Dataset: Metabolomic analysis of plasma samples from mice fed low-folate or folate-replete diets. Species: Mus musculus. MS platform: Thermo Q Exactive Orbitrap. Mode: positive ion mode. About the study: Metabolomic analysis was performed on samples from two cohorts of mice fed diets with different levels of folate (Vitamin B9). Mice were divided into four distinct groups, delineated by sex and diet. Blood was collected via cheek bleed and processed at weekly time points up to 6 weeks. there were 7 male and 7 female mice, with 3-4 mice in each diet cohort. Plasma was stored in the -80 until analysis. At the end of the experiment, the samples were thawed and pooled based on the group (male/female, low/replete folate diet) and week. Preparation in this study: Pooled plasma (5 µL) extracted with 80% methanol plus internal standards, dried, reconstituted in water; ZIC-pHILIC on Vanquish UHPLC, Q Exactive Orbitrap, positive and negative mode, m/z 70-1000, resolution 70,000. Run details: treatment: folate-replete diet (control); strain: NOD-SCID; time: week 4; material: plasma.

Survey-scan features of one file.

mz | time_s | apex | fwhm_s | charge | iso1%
359.111 | 409 | 2.6e5 | 8 | - | -
136.043 | 409 | 2.3e5 | 12 | - | -
84.508 | 409 | 1.4e5 | 13 | - | -
227.064 | 409 | 1.4e5 | 11 | - | -
212.128 | 409 | 1.4e5 | 18 | - | -
140.082 | 409 | 1.3e5 | 60 | - | -
139.068 | 409 | 1.1e5 | 9 | - | -
331.002 | 409 | 8.8e4 | 13 | - | -
286.076 | 410 | 9.3e5 | 13 | - | -
354.156 | 410 | 6.3e5 | 9 | - | -
194.118 | 410 | 4.3e5 | 215 | - | -
114.055 | 410 | 3.2e5 | 18 | - | -
752.517 | 410 | 3.1e5 | 25 | - | -
134.081 | 410 | 3.1e5 | 15 | - | -
243.997 | 410 | 3.0e5 | 12 | - | -
113.107 | 410 | 2.4e5 | 18 | - | -
775.103 | 410 | 2.2e5 | 25 | - | -
285.079 | 410 | 2.1e5 | 13 | - | -
830.566 | 410 | 2.1e5 | 16 | - | -
290.035 | 410 | 2.0e5 | 11 | - | -
369.008 | 410 | 1.7e5 | 11 | - | -
364.053 | 410 | 1.5e5 | 8 | - | -
843.403 | 410 | 1.4e5 | 14 | - | -
228.072 | 410 | 1.4e5 | 9 | - | -
814.687 | 410 | 1.3e5 | 39 | - | -
149.060 | 410 | 1.1e5 | 19 | - | -
829.553 | 410 | 1.1e5 | 32 | - | -
156.138 | 410 | 1.1e5 | 12 | - | -
194.085 | 412 | 7.0e5 | 103 | - | -
769.157 | 412 | 5.4e5 | 39 | - | -
729.368 | 412 | 4.7e5 | 28 | 2 | 64
241.998 | 412 | 4.2e5 | 13 | - | -
302.121 | 412 | 3.5e5 | 16 | - | -
330.931 | 412 | 3.2e5 | 14 | - | -
87.399 | 412 | 3.0e5 | 14 | - | -
193.095 | 412 | 1.8e5 | 16 | - | -
90.066 | 412 | 1.6e5 | 27 | - | -
842.402 | 412 | 1.6e5 | 24 | - | -
904.589 | 412 | 1.5e5 | 25 | - | -
217.068 | 412 | 1.5e5 | 14 | - | -
415.776 | 412 | 1.4e5 | 40 | - | -
370.355 | 412 | 1.4e5 | 46 | - | -
353.160 | 412 | 1.4e5 | 7 | - | -
226.180 | 412 | 1.1e5 | 20 | - | -
165.088 | 412 | 1.1e5 | 37 | - | -
794.604 | 412 | 9.9e4 | 9 | - | -
89.729 | 412 | 9.1e4 | 32 | - | -
87.063 | 412 | 9.0e4 | 16 | - | -
326.844 | 413 | 4.2e5 | 41 | - | -
180.077 | 413 | 2.3e5 | 11 | - | -
405.199 | 413 | 2.2e5 | 21 | - | -
256.129 | 413 | 1.2e5 | 15 | - | -
262.129 | 413 | 1.2e5 | 7 | - | -
820.582 | 413 | 1.1e5 | 11 | - | -
180.102 | 413 | 1.1e5 | 8 | - | -
138.066 | 413 | 7.4e4 | 12 | - | -
139.056 | 414 | 9.8e5 | 14 | - | -
139.093 | 414 | 5.4e5 | 9 | - | -
201.087 | 414 | 5.1e5 | 16 | - | -
140.118 | 414 | 2.6e5 | 65 | - | -
367.150 | 414 | 2.6e5 | 14 | - | -
332.929 | 414 | 2.5e5 | 14 | - | -
93.045 | 414 | 2.2e5 | 13 | - | -
129.066 | 414 | 2.1e5 | 26 | - | -
139.060 | 414 | 1.6e5 | 13 | - | -
100.112 | 414 | 1.0e5 | 9 | - | -
188.128 | 415 | 4.9e5 | 16 | - | -
218.114 | 415 | 4.4e5 | 14 | - | -
159.076 | 415 | 3.9e5 | 15 | - | -
209.056 | 415 | 2.8e5 | 13 | - | -
281.142 | 415 | 1.6e5 | 16 | - | -
94.052 | 415 | 1.1e5 | 8 | - | -
120.066 | 415 | 8.1e4 | 20 | - | -
768.907 | 416 | 7.3e5 | 38 | 1 | 17
236.073 | 416 | 3.3e5 | 47 | - | -
870.274 | 416 | 3.1e5 | 22 | - | -
192.888 | 416 | 2.3e5 | 44 | - | -
289.041 | 416 | 1.6e5 | 11 | - | -
113.071 | 416 | 1.5e5 | 38 | - | -
206.140 | 416 | 1.2e5 | 12 | - | -
123.092 | 416 | 8.7e4 | 9 | - | -
215.103 | 416 | 8.2e4 | 7 | - | -
187.058 | 417 | 7.6e5 | 13 | - | -
240.095 | 417 | 4.1e5 | 13 | - | -
139.095 | 417 | 2.6e5 | 11 | - | -
236.916 | 417 | 2.2e5 | 41 | - | -
391.960 | 417 | 1.3e5 | 19 | - | -
84.508 | 417 | 1.3e5 | 15 | - | -
447.347 | 417 | 1.1e5 | 32 | - | -
790.618 | 417 | 1.0e5 | 14 | - | -
870.416 | 419 | 6.6e5 | 27 | - | -
74.024 | 419 | 4.4e5 | 12 | - | -
245.077 | 419 | 3.2e5 | 14 | - | -
423.183 | 419 | 2.9e5 | 35 | - | -
168.077 | 419 | 1.9e5 | 20 | - | -
232.118 | 419 | 1.1e5 | 16 | - | -
143.082 | 419 | 1.0e5 | 6 | - | -
128.954 | 420 | 2.0e5 | 16 | - | -
188.103 | 420 | 1.9e5 | 14 | - | -
775.390 | 420 | 1.3e5 | 14 | - | -
157.097 | 420 | 1.1e5 | 13 | - | -
163.133 | 420 | 9.3e4 | 9 | - | -
856.579 | 420 | 8.1e4 | 12 | - | -
876.438 | 421 | 2.6e5 | 6 | - | -
163.075 | 421 | 9.4e4 | 8 | - | -
192.123 | 421 | 8.6e4 | 8 | - | -
166.072 | 422 | 9.3e5 | 13 | - | -
217.155 | 422 | 7.7e5 | 14 | - | -
212.013 | 422 | 3.4e5 | 61 | - | -
981.050 | 422 | 2.0e5 | 14 | - | -
796.524 | 422 | 9.6e4 | 6 | - | -
283.033 | 422 | 9.1e4 | 8 | - | -
854.841 | 423 | 1.9e5 | 28 | - | -
164.067 | 423 | 1.3e5 | 12 | - | -
870.989 | 424 | 9.5e5 | 29 | - | -
84.081 | 424 | 6.2e5 | 14 | - | -
834.416 | 424 | 5.5e5 | 17 | - | -
341.174 | 424 | 1.9e5 | 11 | - | -
190.098 | 424 | 8.1e4 | 11 | - | -
871.132 | 426 | 9.9e5 | 21 | - | -
212.087 | 426 | 8.5e5 | 69 | - | -
871.276 | 426 | 4.8e5 | 15 | - | -
877.218 | 426 | 2.1e5 | 13 | - | -
781.376 | 426 | 1.9e5 | 13 | - | -
186.160 | 426 | 1.8e5 | 79 | - | -
184.108 | 426 | 1.4e5 | 17 | - | -
218.158 | 426 | 1.1e5 | 9 | - | -
87.062 | 426 | 9.1e4 | 8 | - | -
129.102 | 427 | 7.8e5 | 14 | - | -
257.074 | 427 | 4.3e5 | 12 | - | -
118.081 | 427 | 2.9e5 | 7 | - | -
985.141 | 428 | 2.8e5 | 9 | - | -
866.773 | 428 | 1.5e5 | 17 | - | -
273.048 | 428 | 1.3e5 | 11 | - | -
769.408 | 429 | 3.8e5 | 14 | - | -
835.117 | 429 | 3.8e5 | 21 | - | -
876.773 | 429 | 3.7e5 | 9 | - | -
87.399 | 429 | 3.0e5 | 26 | - | -
87.511 | 429 | 1.4e5 | 13 | - | -
731.604 | 429 | 1.2e5 | 39 | - | -
758.641 | 429 | 1.2e5 | 14 | - | -
198.113 | 429 | 1.0e5 | 22 | - | -
283.126 | 430 | 3.8e5 | 14 | - | -
118.119 | 430 | 3.6e5 | 7 | - | -
874.135 | 430 | 2.7e5 | 11 | - | -
178.107 | 430 | 2.4e5 | 14 | - | -
86.951 | 430 | 2.2e5 | 33 | - | -
434.334 | 430 | 1.6e5 | 18 | - | -
196.064 | 430 | 1.3e5 | 12 | - | -
421.200 | 430 | 1.3e5 | 22 | - | -
171.138 | 430 | 1.2e5 | 39 | - | -
202.065 | 430 | 1.2e5 | 9 | - | -
237.196 | 430 | 1.2e5 | 15 | - | -
87.062 | 430 | 8.8e4 | 7 | - | -
162.050 | 432 | 5.2e5 | 18 | - | -
262.091 | 432 | 4.6e5 | 15 | - | -
854.983 | 432 | 2.4e5 | 14 | - | -
981.193 | 432 | 1.9e5 | 20 | - | -
296.079 | 432 | 1.8e5 | 8 | - | -
867.107 | 432 | 1.7e5 | 13 | - | -
855.415 | 432 | 1.7e5 | 13 | - | -
72.064 | 432 | 1.5e5 | 12 | - | -
244.118 | 432 | 1.3e5 | 21 | - | -
422.184 | 432 | 1.3e5 | 21 | - | -
800.614 | 432 | 1.1e5 | 11 | - | -
149.060 | 432 | 1.1e5 | 15 | - | -
90.177 | 432 | 9.9e4 | 15 | - | -
92.732 | 432 | 9.4e4 | 25 | - | -
145.979 | 432 | 7.7e4 | 9 | - | -
893.576 | 433 | 6.8e5 | 9 | - | -
159.113 | 433 | 4.8e5 | 14 | - | -
876.995 | 433 | 4.7e5 | 7 | - | -
500.297 | 433 | 4.6e5 | 17 | 1 | 30
123.097 | 433 | 4.1e5 | 13 | - | -
871.418 | 433 | 3.7e5 | 41 | - | -
985.477 | 433 | 3.4e5 | 9 | - | -
273.041 | 433 | 2.8e5 | 13 | - | -
356.218 | 433 | 2.4e5 | 15 | - | -
207.019 | 433 | 2.1e5 | 13 | - | -
232.014 | 433 | 2.0e5 | 8 | - | -
223.033 | 433 | 1.7e5 | 13 | - | -
837.613 | 433 | 1.7e5 | 55 | - | -
215.035 | 433 | 1.4e5 | 25 | - | -
275.039 | 433 | 1.4e5 | 8 | - | -
74.060 | 433 | 1.2e5 | 15 | - | -
142.097 | 433 | 1.1e5 | 19 | - | -
790.618 | 433 | 1.1e5 | 11 | - | -
373.138 | 433 | 1.1e5 | 13 | - | -
927.017 | 434 | 5.5e5 | 20 | 3 | 215
768.656 | 434 | 4.5e5 | 45 | - | -
910.432 | 434 | 3.8e5 | 11 | 2 | 134
374.213 | 434 | 3.5e5 | 12 | 1 | 37
221.035 | 434 | 3.3e5 | 12 | - | -
879.101 | 434 | 3.2e5 | 20 | - | -
84.396 | 434 | 2.6e5 | 32 | - | -
775.247 | 434 | 2.2e5 | 28 | - | -
789.195 | 434 | 2.0e5 | 14 | - | -
76.088 | 434 | 1.7e5 | 13 | - | -
740.390 | 434 | 1.7e5 | 17 | - | -
249.127 | 434 | 1.6e5 | 13 | - | -
